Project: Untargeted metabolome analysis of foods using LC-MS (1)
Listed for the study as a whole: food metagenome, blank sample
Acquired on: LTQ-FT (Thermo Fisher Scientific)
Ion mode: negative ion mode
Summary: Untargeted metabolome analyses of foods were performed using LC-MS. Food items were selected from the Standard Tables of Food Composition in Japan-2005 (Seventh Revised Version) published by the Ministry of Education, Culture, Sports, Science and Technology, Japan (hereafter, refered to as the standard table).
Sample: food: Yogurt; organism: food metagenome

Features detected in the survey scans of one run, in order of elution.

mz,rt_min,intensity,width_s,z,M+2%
518.466,11.85,3.2e4,70,-,-
424.970,11.85,3.1e4,25,-,-
845.084,11.85,3.1e4,69,-,-
1422.936,11.85,2.8e4,9,2,-
559.454,11.85,2.7e4,62,-,-
479.853,11.85,2.5e4,67,-,-
460.381,11.85,2.4e4,9,-,-
943.256,11.85,2.2e4,18,-,-
1220.873,11.85,1.9e4,16,2,-
1296.416,11.85,1.5e4,9,-,-
564.279,11.85,1.5e4,58,-,-
749.429,11.85,1.4e4,38,-,-
963.543,11.85,1.3e4,20,-,-
1050.240,11.85,1.3e4,9,-,-
517.596,11.85,1.3e4,45,-,-
1052.237,11.85,1.1e4,10,-,-
481.136,11.89,4.1e4,77,-,-
675.754,11.89,4.1e4,84,-,-
619.150,11.89,4.0e4,16,-,-
1245.895,11.89,3.8e4,18,1,-
822.229,11.89,3.6e4,28,-,-
847.074,11.89,3.2e4,81,-,-
1135.254,11.89,2.6e4,14,-,-
518.093,11.89,2.5e4,77,-,-
179.056,11.89,2.2e4,20,-,-
480.173,11.89,1.9e4,74,-,-
602.142,11.89,1.8e4,24,-,-
1191.288,11.89,1.7e4,8,-,-
440.083,11.89,1.7e4,14,-,-
480.815,11.89,1.7e4,81,-,-
1137.253,11.89,1.7e4,12,-,-
622.153,11.89,1.7e4,14,-,-
609.189,11.89,1.6e4,18,-,-
1145.305,11.89,1.6e4,12,-,-
1202.887,11.89,1.5e4,8,-,-
747.871,11.89,1.4e4,26,-,-
450.225,11.89,1.4e4,24,-,-
527.076,11.89,1.3e4,26,-,-
752.563,11.89,1.3e4,10,-,-
517.472,11.89,1.3e4,20,-,-
439.100,11.89,8.3e3,12,-,-
552.455,11.92,3.9e4,12,-,-
839.172,11.92,3.8e4,77,-,-
837.228,11.92,3.1e4,24,-,-
920.734,11.92,2.6e4,34,-,-
354.073,11.92,2.5e4,18,-,-
879.180,11.92,2.4e4,8,-,-
457.097,11.92,2.4e4,14,-,-
819.158,11.92,2.1e4,12,-,-
599.195,11.92,1.6e4,14,-,-
472.136,11.92,1.3e4,22,-,-
516.729,11.92,1.2e4,34,-,-
537.578,11.92,1.2e4,24,-,-
650.195,11.92,8.5e3,16,-,-
424.961,11.95,4.0e4,28,-,-
1381.067,11.95,3.7e4,29,-,-
857.133,11.95,3.3e4,12,-,-
537.168,11.95,3.3e4,24,-,-
1139.867,11.95,3.0e4,8,-,-
394.602,11.95,2.8e4,16,-,-
1018.299,11.95,2.2e4,6,-,-
460.368,11.95,2.1e4,18,-,-
562.515,11.95,2.1e4,77,-,-
333.059,11.95,1.8e4,18,-,-
559.889,11.95,1.7e4,84,-,-
559.045,11.95,1.6e4,15,-,-
901.162,11.95,1.5e4,10,-,-
912.240,11.95,1.5e4,14,-,-
380.094,11.95,1.3e4,20,-,-
518.964,11.95,1.0e4,12,-,-
439.069,11.95,9.4e3,14,-,-
409.075,11.99,4.0e4,14,-,-
986.207,11.99,3.5e4,16,-,-
1083.331,11.99,2.5e4,6,-,-
1148.869,11.99,2.4e4,10,2,-
1323.461,11.99,2.1e4,10,-,-
1292.347,11.99,1.4e4,14,-,-
351.070,11.99,1.3e4,10,-,-
480.922,11.99,1.2e4,12,-,-
988.202,11.99,1.2e4,16,-,-
552.437,12.02,3.9e4,24,-,-
827.258,12.02,3.6e4,10,-,-
1319.926,12.02,3.1e4,8,2,-
958.329,12.02,3.1e4,10,-,-
1135.291,12.02,2.8e4,10,1,-
394.600,12.02,2.8e4,34,-,-
950.229,12.02,2.7e4,15,-,-
1386.466,12.02,2.2e4,12,-,-
613.797,12.02,2.0e4,31,-,-
1300.450,12.02,1.9e4,10,-,-
1010.250,12.02,1.6e4,18,-,-
882.261,12.02,1.4e4,8,-,-
970.232,12.02,1.2e4,12,-,-
773.235,12.02,1.0e4,10,-,-
1305.485,12.05,3.8e4,10,1,-
1048.207,12.05,3.4e4,16,-,-
1055.276,12.05,3.2e4,12,1,67
781.284,12.05,3.0e4,18,-,-
772.291,12.05,3.0e4,10,-,-
896.328,12.05,2.6e4,8,-,-
309.102,12.05,2.5e4,27,-,-
963.365,12.05,2.4e4,8,-,-
674.216,12.05,2.2e4,24,1,-
1179.277,12.05,2.1e4,12,-,-
1117.276,12.05,2.0e4,12,-,-
1119.272,12.05,1.2e4,12,-,-
368.288,12.05,1.2e4,14,-,-
225.062,12.05,1.2e4,20,-,-
349.072,12.05,1.2e4,12,-,-
760.079,12.05,9.5e3,16,-,-
609.156,12.05,9.4e3,24,-,-
618.238,12.05,8.6e3,12,-,-
690.532,12.08,4.1e4,12,-,-
930.273,12.08,3.5e4,10,-,-
584.085,12.08,3.1e4,14,-,-
552.428,12.08,2.8e4,10,-,-
706.088,12.08,2.8e4,14,-,-
424.947,12.08,2.7e4,10,-,-
394.594,12.08,2.5e4,16,-,-
507.157,12.08,2.4e4,14,-,-
713.158,12.08,2.1e4,12,-,-
912.356,12.08,1.7e4,14,-,-
1141.322,12.08,1.7e4,12,-,-
926.202,12.08,1.6e4,12,-,-
823.232,12.08,1.5e4,20,-,-
987.209,12.08,1.5e4,8,-,-
460.359,12.08,1.5e4,28,-,-
837.159,12.08,1.2e4,16,-,-
539.172,12.08,1.1e4,8,-,-
508.148,12.08,8.6e3,16,-,-
582.088,12.12,3.4e4,16,-,-
644.088,12.12,2.7e4,18,-,-
924.205,12.12,2.5e4,20,-,-
775.157,12.12,2.1e4,10,-,-
691.241,12.12,1.9e4,16,-,-
715.155,12.12,1.4e4,10,-,-
646.085,12.12,1.1e4,14,-,-
879.262,12.12,1.0e4,10,-,-
631.186,12.12,8.9e3,10,-,-
421.035,12.16,3.1e4,27,-,-
1098.423,12.16,2.0e4,12,-,-
756.304,12.16,1.9e4,10,-,-
818.304,12.16,1.7e4,8,-,-
785.211,12.16,1.6e4,30,-,-
1160.425,12.16,1.4e4,8,-,-
726.145,12.16,8.6e3,23,-,-
541.136,12.16,7.9e3,44,-,-
1029.353,12.19,4.1e4,12,1,-
967.352,12.19,3.0e4,12,1,43
864.313,12.19,2.7e4,14,1,-
625.234,12.19,2.3e4,14,-,-
406.076,12.19,2.2e4,27,-,-
687.235,12.19,2.1e4,12,-,-
584.196,12.19,1.7e4,10,-,-
524.194,12.19,1.1e4,10,-,-
1043.281,12.19,7.6e3,8,-,-
620.173,12.19,7.5e3,10,-,-
558.173,12.19,7.3e3,10,-,-
770.175,12.19,7.2e3,14,-,-
374.086,12.19,7.2e3,27,-,-
1103.285,12.19,7.1e3,12,-,-
1127.326,12.19,6.9e3,10,-,-
479.118,12.22,3.3e4,16,-,-
786.148,12.22,2.5e4,23,-,-
748.192,12.22,1.7e4,29,-,-
394.608,12.22,1.6e4,20,-,-
1381.071,12.22,1.6e4,23,-,-
926.314,12.22,1.6e4,12,-,-
767.295,12.22,1.6e4,12,-,-
302.007,12.22,1.6e4,23,-,-
541.118,12.22,1.5e4,18,-,-
1240.402,12.22,1.5e4,14,1,-
877.308,12.22,1.0e4,8,-,-
1041.286,12.22,9.7e3,16,-,-
179.056,12.22,9.0e3,14,-,-
477.149,12.22,8.6e3,8,-,-
834.161,12.22,8.2e3,17,-,-
514.022,12.22,7.7e3,36,-,-
836.158,12.22,5.8e3,10,-,-
556.165,12.25,3.3e4,17,-,-
617.205,12.25,2.7e4,24,1,-
654.142,12.25,2.0e4,14,-,-
953.363,12.25,1.6e4,12,-,-
1015.364,12.25,1.6e4,12,-,-
912.212,12.25,1.3e4,16,-,-
1109.412,12.25,1.0e4,12,-,-
1178.400,12.25,1.0e4,14,-,-
1027.293,12.25,8.9e3,11,-,-
708.174,12.25,8.8e3,18,-,-
423.033,12.28,3.1e4,25,-,-
724.148,12.28,2.8e4,25,1,-
972.215,12.28,2.2e4,19,-,-
515.016,12.28,2.1e4,45,1,-
910.215,12.28,2.0e4,16,-,-
437.042,12.28,1.6e4,43,-,-
300.009,12.28,1.5e4,21,-,-
1034.216,12.28,1.4e4,16,-,-
996.260,12.28,1.1e4,13,-,-
559.236,12.28,9.2e3,13,-,-
956.242,12.28,8.4e3,11,-,-
526.949,12.28,8.4e3,22,-,-
865.274,12.28,8.1e3,14,-,-
672.996,12.28,6.8e3,15,-,-
1066.267,12.28,6.7e3,19,-,-
568.201,12.32,1.2e4,13,-,-
552.460,12.32,9.8e3,20,-,-
974.214,12.32,7.7e3,13,-,-
894.241,12.32,6.2e3,9,-,-
690.572,12.36,1.7e4,9,-,-
613.843,12.36,1.7e4,11,-,-
715.255,12.36,6.3e3,13,-,-
797.128,12.40,1.8e4,27,-,-
1137.252,12.40,1.2e4,25,1,-
688.173,12.40,1.1e4,10,-,-
375.070,12.40,8.1e3,17,-,-
329.992,12.40,6.9e3,19,-,-
801.256,12.40,6.7e3,15,-,-
871.062,12.40,6.4e3,21,-,-
665.145,12.43,4.2e4,21,1,-
459.139,12.43,2.5e4,15,-,-
435.045,12.43,2.4e4,41,-,-
323.029,12.43,2.2e4,17,-,-
672.109,12.43,2.1e4,15,-,-
839.162,12.43,1.9e4,36,1,33
734.109,12.43,1.3e4,15,1,25
391.992,12.43,1.3e4,13,-,-
455.013,12.43,1.1e4,35,-,-
461.136,12.43,9.5e3,13,-,-
851.094,12.43,8.4e3,23,-,-
881.255,12.43,7.9e3,46,-,-
1259.257,12.43,6.4e3,23,-,-
777.161,12.46,4.0e4,31,1,56
521.139,12.46,2.3e4,19,-,-
257.063,12.46,1.9e4,21,-,-
867.068,12.46,1.6e4,17,1,86
674.106,12.46,1.4e4,17,-,-
539.150,12.46,9.8e3,15,-,-
929.069,12.46,9.4e3,23,-,-
544.119,12.46,9.4e3,15,-,-
416.037,12.46,6.1e3,23,-,-
497.045,12.50,1.7e4,55,-,-
853.092,12.50,8.0e3,23,-,-
931.065,12.50,7.6e3,34,-,-
413.130,12.50,7.1e3,12,-,-
1145.304,12.50,6.9e3,43,-,-
524.951,12.50,6.5e3,21,-,-
266.088,12.53,1.3e4,18,-,-
755.247,12.53,7.5e3,14,-,-
608.205,12.57,1.3e4,21,1,-
678.096,12.57,1.2e4,45,-,-
405.115,12.57,1.0e4,14,-,-
1235.210,12.57,8.1e3,41,-,-
597.130,12.60,1.6e4,17,-,-
690.530,12.60,1.2e4,38,-,-
613.787,12.60,9.5e3,8,-,-
499.153,12.64,2.7e4,15,1,-
690.515,12.64,1.7e4,21,-,-
613.798,12.64,1.6e4,8,-,-
789.171,12.64,1.2e4,20,-,-
394.588,12.64,9.0e3,26,-,-
424.941,12.64,8.5e3,10,-,-
573.086,12.64,8.2e3,13,-,-
635.086,12.64,8.1e3,13,-,-
671.063,12.64,7.4e3,17,-,-
460.351,12.64,6.7e3,15,-,-
583.115,12.64,6.4e3,13,-,-
502.200,12.64,5.8e3,24,-,-
445.073,12.67,1.4e4,40,-,-
623.205,12.67,1.3e4,15,-,-
746.297,12.67,1.0e4,13,-,-
586.247,12.71,1.1e4,13,-,-
421.076,12.71,9.1e3,59,-,-
281.088,12.71,5.8e3,22,-,-
404.105,12.74,2.2e4,24,1,-
463.045,12.74,1.4e4,42,1,-
819.146,12.74,8.6e3,43,-,-
1014.470,12.74,6.0e3,15,1,-
377.079,12.78,2.3e4,26,-,-
644.218,12.78,1.9e4,25,1,-
965.313,12.78,1.7e4,24,1,-
787.190,12.78,1.2e4,35,1,66
819.161,12.78,1.2e4,35,-,-
684.176,12.78,1.0e4,18,1,-
474.147,12.78,9.7e3,15,-,-
763.192,12.78,6.2e3,64,-,-
161.045,12.78,5.8e3,58,-,-
613.785,12.82,1.1e4,11,-,-
394.582,12.82,6.8e3,18,-,-
863.186,12.82,6.7e3,13,-,-
424.934,12.82,6.1e3,11,-,-
543.205,12.86,1.7e4,13,1,-
531.097,12.86,1.3e4,16,1,-
521.069,12.86,1.3e4,16,-,-
813.192,12.89,2.5e4,34,1,-
389.119,12.89,1.1e4,45,-,-
613.819,12.89,1.1e4,11,-,-
583.069,12.89,8.0e3,16,-,-
290.088,12.93,4.1e4,16,1,-
690.545,12.93,1.1e4,20,-,-
623.171,12.93,7.9e3,16,-,-
767.187,12.93,7.8e3,34,1,-
394.602,12.93,6.9e3,26,-,-
431.141,12.97,1.3e4,32,1,-
179.056,12.97,1.1e4,28,-,-
388.065,12.97,1.0e4,13,-,-
706.138,12.97,9.4e3,16,-,-
716.166,12.97,7.2e3,18,1,-
419.096,12.97,6.9e3,14,-,-
855.311,13.01,9.3e3,11,-,-
597.156,13.01,8.0e3,11,-,-
429.125,13.01,7.8e3,19,-,-
754.339,13.01,7.3e3,11,1,-
587.127,13.01,7.2e3,11,-,-
527.140,13.05,2.6e4,14,1,-
549.168,13.05,9.5e3,43,-,-
489.146,13.05,7.5e3,16,-,-
507.074,13.05,6.3e3,40,-,-
523.048,13.08,1.7e4,40,1,-
555.038,13.08,1.0e4,25,-,-
539.064,13.08,6.5e3,23,-,-
455.102,13.12,1.8e4,36,1,-
598.212,13.16,3.2e4,10,1,-
630.202,13.16,1.8e4,10,-,-
940.330,13.16,1.6e4,12,1,-
736.137,13.16,1.2e4,32,-,-
620.174,13.16,1.0e4,10,-,-
972.320,13.16,8.0e3,10,-,-
405.199,13.16,6.4e3,12,-,-
614.228,13.16,6.2e3,10,-,-
1037.455,13.16,6.2e3,10,-,-
384.188,13.16,5.9e3,10,-,-
692.262,13.20,2.4e4,10,1,-
571.092,13.20,2.2e4,12,-,-
690.514,13.20,9.5e3,10,-,-
624.004,13.20,8.3e3,10,-,-
837.219,13.20,6.6e3,14,-,-
361.010,13.24,1.8e4,10,-,-
684.024,13.24,1.6e4,10,-,-
595.084,13.24,1.5e4,12,-,-
289.937,13.24,1.1e4,22,-,-
515.126,13.24,1.0e4,43,-,-
555.119,13.24,9.3e3,10,-,-
584.053,13.24,8.9e3,12,-,-
502.178,13.24,8.7e3,12,-,-
488.162,13.24,6.0e3,12,-,-
656.252,13.28,2.5e4,9,-,-
506.163,13.28,1.8e4,9,-,-
155.009,13.28,1.5e4,9,-,-
581.088,13.28,1.4e4,9,-,-
559.074,13.28,9.9e3,11,-,-
897.099,13.28,7.5e3,7,-,-
585.179,13.28,6.4e3,9,-,-
633.059,13.28,6.4e3,7,-,-
470.153,13.32,3.9e4,9,-,-
384.993,13.32,2.8e4,7,-,-
575.159,13.32,2.3e4,9,-,-
550.038,13.32,1.3e4,9,-,-
727.109,13.32,1.1e4,9,-,-
191.019,13.32,9.1e3,24,-,-
800.057,13.32,7.8e3,9,-,-
347.037,13.32,6.5e3,9,-,-
412.113,13.32,6.1e3,9,-,-
853.987,13.32,5.9e3,9,-,-
556.973,13.36,3.5e4,9,-,-
364.946,13.36,3.3e4,9,-,-
778.074,13.36,3.1e4,13,1,-
155.010,13.36,3.0e4,9,-,-
644.887,13.36,2.9e4,9,-,-
816.030,13.36,2.5e4,11,1,-
363.938,13.36,2.3e4,9,-,-
400.952,13.36,2.3e4,9,-,-
437.904,13.36,2.2e4,11,-,-
659.179,13.36,2.0e4,11,-,-
542.956,13.36,1.9e4,11,-,-
355.958,13.36,1.6e4,9,-,-
311.027,13.36,1.6e4,9,-,-
473.914,13.36,1.4e4,11,-,-
795.984,13.36,1.1e4,9,-,-
309.953,13.36,1.1e4,9,-,-
591.975,13.36,9.6e3,9,-,-
488.870,13.36,8.8e3,13,-,-
830.986,13.36,8.3e3,9,-,-
592.984,13.36,8.3e3,15,-,-
1158.149,13.36,8.2e3,9,-,-
497.925,13.36,7.7e3,9,-,-
1023.012,13.36,6.9e3,11,1,-
265.963,13.36,6.3e3,9,-,-
1016.333,13.39,3.9e4,11,1,17
620.272,13.39,2.7e4,8,-,-
369.019,13.39,1.4e4,17,-,-
919.154,13.39,1.4e4,9,-,-
789.211,13.39,9.0e3,15,-,-
496.016,13.43,3.1e4,8,-,-
981.192,13.43,1.1e4,11,-,-
1169.377,13.43,7.7e3,15,-,-
981.308,13.47,4.1e4,6,-,-
866.242,13.47,4.1e4,10,1,-
831.100,13.47,3.3e4,8,-,-
843.104,13.47,2.7e4,15,-,-
562.956,13.47,2.5e4,13,-,-
